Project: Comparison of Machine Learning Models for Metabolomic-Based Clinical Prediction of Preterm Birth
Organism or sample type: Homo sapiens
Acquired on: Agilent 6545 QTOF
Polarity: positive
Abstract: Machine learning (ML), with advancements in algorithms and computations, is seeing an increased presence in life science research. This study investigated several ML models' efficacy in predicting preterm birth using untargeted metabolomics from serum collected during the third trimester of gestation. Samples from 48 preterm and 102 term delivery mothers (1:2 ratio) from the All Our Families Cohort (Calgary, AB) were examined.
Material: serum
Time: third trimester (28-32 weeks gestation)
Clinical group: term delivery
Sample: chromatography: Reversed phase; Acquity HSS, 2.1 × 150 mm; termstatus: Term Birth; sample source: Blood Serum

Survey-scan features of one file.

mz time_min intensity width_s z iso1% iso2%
154.084 1.41 8.2e2 8 - - -
216.054 1.41 7.6e2 8 - - -
213.110 1.42 4.3e2 11 - - -
249.027 1.42 7.1e2 6 - - -
176.065 1.43 1.6e3 10 - - -
162.998 1.44 4.3e2 7 - - -
88.509 1.44 3.8e2 2 - - -
232.026 1.46 4.8e2 10 - - -
137.019 1.47 6.1e2 59 - - -
98.984 1.48 4.2e2 32 - - -
191.972 1.49 7.8e2 44 - - -
269.054 1.50 1.3e3 27 - - -
235.048 1.50 4.4e2 3 - - -
149.019 1.51 1.1e3 5 - - -
289.089 1.51 1.0e3 12 - - -
163.047 1.52 5.5e2 6 - - -
198.989 1.53 4.9e2 55 - - -
86.060 1.54 1.5e3 5 - - -
170.012 1.55 6.3e2 5 - - -
176.051 1.55 5.4e2 9 - - -
201.073 1.55 4.7e2 17 - - -
286.044 1.55 3.9e2 26 - - -
128.070 1.55 1.4e3 5 - - -
109.075 1.55 7.6e2 5 - - -
178.010 1.56 4.8e2 37 - - -
203.089 1.57 1.5e3 5 - - -
136.112 1.57 4.3e2 15 - - -
98.060 1.57 5.7e2 6 - - -
90.091 1.57 4.7e2 30 - - -
138.053 1.58 1.6e3 5 - - -
355.065 1.59 3.7e2 3 - - -
218.981 1.61 3.7e2 4 - - -
383.025 1.62 1.0e3 4 - - -
294.154 1.62 1.4e3 10 - - -
198.052 1.62 6.6e2 6 - - -
150.052 1.64 1.4e3 13 - - -
175.108 1.65 3.9e2 9 - - -
204.123 1.66 5.8e2 7 - - -
175.059 1.67 1.3e3 5 - - -
162.036 1.68 6.7e2 6 - - -
146.118 1.68 6.0e2 5 - - -
116.013 1.68 5.4e2 7 - - -
88.075 1.68 5.2e2 5 - - -
203.053 1.68 9.2e2 15 - - -
129.066 1.68 5.6e2 5 - - -
246.103 1.69 9.9e2 7 - - -
237.035 1.69 7.1e2 6 - - -
90.976 1.69 5.3e2 17 - - -
198.148 1.70 9.3e2 5 - - -
165.063 1.71 6.1e2 5 - - -
203.139 1.72 2.2e3 7 - - -
128.951 1.73 1.2e3 252 - - -
102.001 1.73 4.3e2 3 - - -
88.932 1.76 1.1e3 84 - - -
217.154 1.76 9.1e2 17 - - -
179.079 1.76 5.8e2 10 - - -
133.051 1.76 5.5e2 5 - - -
197.078 1.76 3.7e2 3 - - -
181.989 1.76 3.9e2 4 - - -
219.054 1.76 3.7e2 3 - - -
155.068 1.77 1.3e3 6 - - -
189.007 1.77 1.5e3 5 - - -
151.096 1.77 1.3e3 5 - - -
275.109 1.77 6.7e2 9 - - -
168.123 1.77 4.5e2 5 - - -
235.048 1.78 2.3e3 4 - - -
190.046 1.78 4.2e2 5 - - -
124.991 1.78 1.5e3 4 - - -
184.028 1.78 5.0e2 4 - - -
303.036 1.78 4.2e2 3 - - -
201.073 1.79 6.8e2 9 - - -
95.026 1.79 6.4e2 5 - - -
190.108 1.79 4.5e2 5 - - -
210.988 1.79 4.1e2 4 - - -
169.058 1.79 1.9e3 5 - - -
293.147 1.80 1.0e3 6 - - -
139.963 1.80 4.3e2 71 - - -
142.961 1.80 3.8e2 33 - - -
153.066 1.81 8.4e2 5 - - -
155.051 1.81 5.8e2 6 - - -
255.084 1.82 5.9e2 6 - - -
152.068 1.82 1.1e3 15 - - -
269.185 1.83 8.6e2 9 - - -
246.206 1.83 4.7e2 9 - - -
223.105 1.84 1.3e3 10 - - -
193.997 1.85 1.1e3 67 - - -
259.078 1.85 7.2e2 6 - - -
143.068 1.85 2.3e3 5 - - -
147.053 1.85 5.1e2 5 - - -
217.098 1.86 3.9e2 12 - - -
196.095 1.87 1.1e3 5 - - -
187.057 1.87 1.0e3 5 - - -
87.924 1.87 5.3e2 48 - - -
182.985 1.88 1.7e3 97 - - -
210.074 1.88 7.5e2 8 - - -
213.052 1.88 5.0e2 6 - - -
137.998 1.88 4.7e2 3 - - -
116.016 1.89 8.1e2 5 - - -
130.966 1.89 4.4e2 52 - - -
167.013 1.90 4.4e2 23 - - -
157.047 1.90 6.5e2 5 - - -
171.020 1.91 1.8e3 6 - - -
228.574 1.91 9.6e2 6 - - -
88.509 1.91 4.9e2 60 - - -
97.969 1.92 9.8e2 96 - - -
119.090 1.92 4.7e2 12 - - -
149.037 1.92 4.5e2 6 - - -
239.175 1.92 3.7e2 6 - - -
273.094 1.93 7.8e2 10 - - -
69.495 1.93 4.4e2 21 - - -
124.991 1.94 8.3e2 6 - - -
440.174 1.94 4.8e2 6 - - -
181.058 1.94 4.3e2 5 - - -
277.059 1.95 5.8e2 6 - - -
239.078 1.95 5.3e2 8 - - -
147.003 1.95 1.8e3 5 - - -
231.017 1.95 8.9e2 5 - - -
90.091 1.95 8.8e2 12 - - -
93.010 1.95 5.6e2 5 - - -
182.079 1.95 5.5e2 7 - - -
139.034 1.96 2.0e3 5 - - -
189.013 1.96 1.8e3 6 - - -
113.523 1.96 1.7e3 6 - - -
167.002 1.96 8.8e2 5 - - -
166.039 1.96 5.1e2 3 - - -
242.010 1.96 5.0e2 4 - - -
204.123 1.97 1.3e3 5 - - -
217.038 1.97 3.9e2 4 - - -
247.072 1.98 2.0e3 5 - - -
100.076 1.98 9.2e2 10 - - -
141.072 1.98 9.9e2 11 - - -
321.141 1.98 4.3e2 6 - - -
183.063 1.99 6.8e2 7 - - -
112.956 1.99 3.8e2 39 - - -
253.118 2.00 4.7e2 7 - - -
69.495 2.00 3.8e2 5 - - -
98.984 2.01 3.7e2 11 - - -
289.125 2.04 3.9e2 13 - - -
91.504 2.04 4.4e2 37 - - -
88.075 2.04 4.1e2 4 - - -
943.988 2.04 3.7e2 55 - - -
170.154 2.05 4.0e2 5 - - -
144.048 2.07 1.2e3 4 - - -
159.065 2.07 4.5e2 5 - - -
234.133 2.08 8.7e2 13 - - -
199.058 2.08 2.1e3 7 - - -
122.097 2.08 6.2e2 12 - - -
215.089 2.10 6.9e2 12 - - -
189.043 2.11 1.4e3 4 - - -
242.100 2.11 4.2e2 6 - - -
316.136 2.11 4.1e2 4 - - -
127.073 2.12 8.9e2 6 - - -
187.094 2.13 1.9e3 5 - - -
162.091 2.14 6.4e2 7 - - -
227.052 2.15 5.1e2 7 - - -
124.076 2.16 4.6e2 6 - - -
191.079 2.17 2.2e3 6 - - -
132.053 2.17 4.5e2 5 - - -
101.060 2.19 4.6e2 5 - - -
243.083 2.19 4.6e2 7 - - -
267.134 2.20 3.8e2 4 - - -
186.074 2.20 4.9e2 4 - - -
124.028 2.21 6.8e2 5 - - -
320.095 2.21 5.8e2 14 - - -
240.084 2.21 4.7e2 11 - - -
155.001 2.22 1.2e3 5 - - -
247.049 2.22 5.3e2 5 - - -
139.036 2.22 7.1e2 7 - - -
98.518 2.22 5.2e2 5 - - -
99.044 2.24 6.3e2 6 - - -
275.109 2.24 4.6e2 7 - - -
216.196 2.24 4.6e2 6 - - -
157.047 2.24 1.3e3 6 - - -
204.123 2.25 4.8e2 5 - - -
228.067 2.25 4.7e2 6 - - -
69.495 2.25 3.9e2 22 - - -
164.920 2.26 5.5e2 31 - - -
142.939 2.28 4.7e2 40 - - -
247.129 2.29 1.1e3 6 - - -
87.924 2.31 3.8e2 27 - - -
943.988 2.34 3.9e2 28 - - -
183.063 2.34 3.9e2 11 - - -
69.994 2.34 3.8e2 13 - - -
156.063 2.34 3.7e2 3 - - -
217.099 2.35 4.7e2 8 - - -
228.969 2.35 4.6e2 27 - - -
160.957 2.36 5.5e2 35 - - -
149.021 2.36 4.2e2 5 - - -
160.097 2.36 3.7e2 3 - - -
81.521 2.37 1.4e3 43 - - -
171.063 2.37 1.3e3 18 - - -
305.085 2.37 8.7e2 8 - - -
367.149 2.38 4.7e2 4 - - -
164.032 2.39 9.7e2 5 - - -
229.104 2.41 5.7e2 13 - - -
279.100 2.42 4.8e2 5 - - -
130.086 2.42 1.2e3 6 - - -
275.109 2.42 5.3e2 8 - - -
136.075 2.43 6.6e2 6 - - -
177.949 2.43 5.3e2 40 - - -
130.966 2.44 4.4e2 66 - - -
234.133 2.45 1.9e3 9 - - -
152.068 2.45 8.2e2 6 - - -
111.091 2.45 7.3e2 5 - - -
224.089 2.45 6.3e2 5 - - -
161.019 2.45 5.2e2 14 - - -
215.089 2.45 4.8e2 14 - - -
243.083 2.46 1.2e3 7 - - -
163.034 2.46 1.1e3 5 - - -
227.186 2.46 1.0e3 6 - - -
202.144 2.46 7.3e2 6 - - -
192.065 2.46 7.0e2 5 - - -
211.107 2.46 4.5e2 6 - - -
94.065 2.46 3.8e2 5 - - -
106.004 2.46 5.0e2 141 - - -
215.053 2.46 4.3e2 10 - - -
201.073 2.47 1.0e3 5 - - -
112.956 2.47 3.9e2 6 - - -
168.063 2.47 6.3e2 6 - - -
104.008 2.48 7.2e2 158 - - -
282.119 2.48 4.1e2 6 - - -
169.047 2.48 1.0e3 7 - - -
188.097 2.48 6.3e2 6 - - -
91.054 2.52 1.6e3 6 - - -
148.076 2.52 3.8e2 4 - - -
210.050 2.52 2.1e3 5 - - -
172.096 2.52 7.0e2 9 - - -
225.123 2.52 6.9e2 8 - - -
283.165 2.52 6.7e2 8 - - -
118.065 2.52 5.3e2 6 - - -
250.038 2.53 9.2e2 6 - - -
93.070 2.53 8.6e2 5 - - -
105.070 2.53 8.3e2 6 - - -
77.039 2.53 1.3e3 6 - - -
102.046 2.53 6.1e2 7 - - -
296.080 2.53 4.8e2 5 - - -
188.068 2.54 2.2e3 5 1 22 -
306.150 2.54 6.7e2 18 - - -
280.092 2.54 5.1e2 4 - - -
266.010 2.54 5.0e2 6 - - -
119.072 2.54 4.5e2 7 - - -
191.079 2.54 4.2e2 5 - - -
328.138 2.55 9.2e2 15 - - -
310.127 2.55 4.7e2 14 - - -
69.994 2.55 4.2e2 9 - - -
273.094 2.55 3.9e2 7 - - -
175.107 2.57 7.2e2 6 - - -
229.067 2.58 9.6e2 10 - - -
87.080 2.59 6.9e2 5 - - -
92.536 2.59 9.3e2 6 - - -
118.047 2.59 7.1e2 4 - - -
98.984 2.59 3.9e2 3 - - -
189.043 2.60 1.8e3 4 - - -
185.079 2.60 9.0e2 18 - - -
240.101 2.62 4.9e2 8 - - -
222.128 2.63 7.0e2 6 - - -
221.127 2.63 3.9e2 4 - - -
199.058 2.64 1.6e3 6 - - -
203.053 2.64 1.0e3 7 - - -
184.028 2.64 5.9e2 4 - - -
224.089 2.64 6.1e2 7 - - -
142.961 2.64 4.0e2 2 - - -
96.960 2.66 7.1e2 37 - - -
173.080 2.66 6.1e2 8 - - -
90.028 2.66 6.1e2 5 - - -
90.091 2.68 2.0e3 7 - - -
285.178 2.69 1.2e3 5 - - -
158.118 2.69 8.5e2 5 - - -
204.123 2.69 7.6e2 4 - - -
125.071 2.70 6.2e2 5 - - -
114.091 2.71 1.0e3 8 - - -
87.925 2.71 3.8e2 3 - - -
112.991 2.71 3.7e2 5 - - -
134.118 2.71 3.8e2 9 - - -
69.994 2.72 4.3e2 4 - - -
152.069 2.73 4.4e2 3 - - -
190.143 2.73 4.7e2 6 - - -
137.019 2.74 4.5e2 20 - - -
186.956 2.74 9.9e2 198 - - -
180.101 2.74 6.5e2 5 - - -
186.074 2.74 6.2e2 5 - - -
326.243 2.74 5.1e2 5 - - -
91.505 2.75 4.5e2 13 - - -
187.094 2.76 7.6e2 6 - - -
170.081 2.77 4.5e2 7 - - -
217.104 2.78 6.8e2 6 - - -
205.045 2.78 2.0e3 5 - - -
125.060 2.78 8.5e2 4 - - -
184.066 2.79 1.4e3 5 - - -
164.068 2.79 7.3e2 9 - - -
120.531 2.79 6.6e2 5 - - -
295.128 2.80 7.7e2 5 - - -
334.173 2.81 9.6e2 4 - - -
185.042 2.81 6.7e2 4 - - -
205.094 2.82 4.7e2 5 - - -
239.088 2.82 3.7e2 5 - - -
321.141 2.82 1.4e3 5 - - -
307.162 2.82 6.1e2 5 - - -
240.084 2.83 5.1e2 9 - - -
263.080 2.83 3.8e2 3 - - -
299.159 2.83 6.9e2 5 - - -
224.127 2.83 5.2e2 10 - - -
320.157 2.84 6.9e2 5 - - -
158.002 2.84 1.2e3 145 - - -
147.052 2.84 8.1e2 6 - - -
185.079 2.85 1.2e3 6 - - -
130.065 2.85 3.9e2 8 - - -
221.089 2.86 4.4e2 5 - - -
182.079 2.86 4.4e2 9 - - -
207.088 2.87 1.8e3 5 - - -
123.092 2.87 1.2e3 20 - - -
171.063 2.87 1.6e3 4 - - -
224.090 2.88 8.3e2 6 - - -
211.094 2.88 8.8e2 5 - - -
194.117 2.88 4.6e2 39 - - -
61.007 2.89 1.3e3 119 - - -
215.089 2.89 6.3e2 6 - - -
217.087 2.89 5.2e2 4 - - -
289.125 2.89 5.1e2 5 - - -
200.071 2.89 4.1e2 3 - - -
67.996 2.89 3.9e2 7 - - -
167.067 2.90 1.4e3 4 - - -
244.154 2.90 8.9e2 4 - - -
302.147 2.91 8.7e2 4 - - -
90.008 2.93 9.6e2 43 - - -
102.091 2.93 1.9e3 4 - - -
91.504 2.93 4.1e2 9 - - -
243.083 2.94 1.4e3 5 - - -
199.093 2.94 1.0e3 7 - - -
209.079 2.94 8.0e2 4 - - -
194.079 2.94 6.9e2 5 - - -
164.068 2.95 1.4e3 4 - - -
117.039 2.95 9.3e2 3 - - -
219.054 2.95 1.0e3 4 - - -
229.104 2.96 1.9e3 10 - - -
279.074 2.96 9.7e2 3 - - -
181.047 2.96 1.7e3 4 - - -
69.495 2.96 4.5e2 23 - - -
259.115 2.97 3.8e2 3 - - -
116.070 2.98 1.6e3 5 - - -
125.107 2.98 1.5e3 4 - - -
242.100 2.98 1.0e3 5 - - -
273.094 2.98 9.0e2 4 - - -
108.080 2.98 5.0e2 6 - - -
212.128 2.98 4.2e2 8 - - -
155.068 2.98 4.4e2 9 - - -
220.118 2.99 1.0e3 3 - - -
122.097 2.99 3.7e2 15 - - -
211.094 3.00 1.6e3 5 - - -
206.139 3.00 7.7e2 3 - - -
231.084 3.00 1.7e3 3 - - -
437.311 3.00 7.3e2 4 - - -
180.063 3.01 6.9e2 8 - - -
223.108 3.01 4.9e2 4 - - -
245.099 3.01 1.6e3 4 - - -
88.509 3.01 5.8e2 28 - - -
207.024 3.02 4.5e2 2 - - -
249.160 3.03 4.3e2 5 - - -
226.105 3.03 1.1e3 5 - - -
305.120 3.03 9.1e2 6 - - -
289.125 3.03 6.9e2 5 - - -
107.966 3.03 3.8e2 9 - - -
232.154 3.04 2.4e3 4 - - -
146.118 3.04 4.8e2 3 - - -
173.079 3.04 4.8e2 23 - - -
231.120 3.04 4.6e2 3 - - -
214.917 3.05 4.0e2 41 - - -
192.063 3.06 6.1e2 4 - - -
287.109 3.06 3.8e2 7 - - -
238.107 3.06 7.1e2 4 - - -
167.067 3.07 1.3e3 4 - - -
271.041 3.07 6.2e2 3 - - -
176.073 3.08 6.3e2 5 - - -
247.129 3.08 6.2e2 3 - - -
215.089 3.08 4.7e2 8 - - -
229.068 3.08 2.3e3 3 - - -
257.099 3.08 1.2e3 6 - - -
151.039 3.08 7.5e2 4 - - -
110.010 3.08 5.5e2 10 - - -
279.132 3.08 4.2e2 11 - - -
201.073 3.09 1.7e3 5 - - -
185.078 3.09 1.1e3 5 - - -
130.527 3.09 6.1e2 5 - - -
90.976 3.09 6.1e2 39 - - -
225.073 3.09 3.7e2 11 - - -
91.504 3.09 4.5e2 27 - - -
239.088 3.10 9.5e2 4 - - -
144.102 3.10 6.3e2 5 - - -
376.232 3.10 4.9e2 3 - - -
169.097 3.11 6.6e2 4 - - -
244.190 3.11 4.2e2 3 - - -
259.115 3.12 6.2e2 5 - - -
109.041 3.12 4.5e2 3 - - -
231.170 3.13 1.6e3 4 - - -
263.080 3.13 6.8e2 3 - - -
129.554 3.14 3.9e2 2 - - -
110.060 3.14 3.7e2 4 - - -
219.054 3.15 2.2e3 5 - - -
145.035 3.16 6.4e2 100 - - -
87.028 3.16 5.9e2 5 - - -
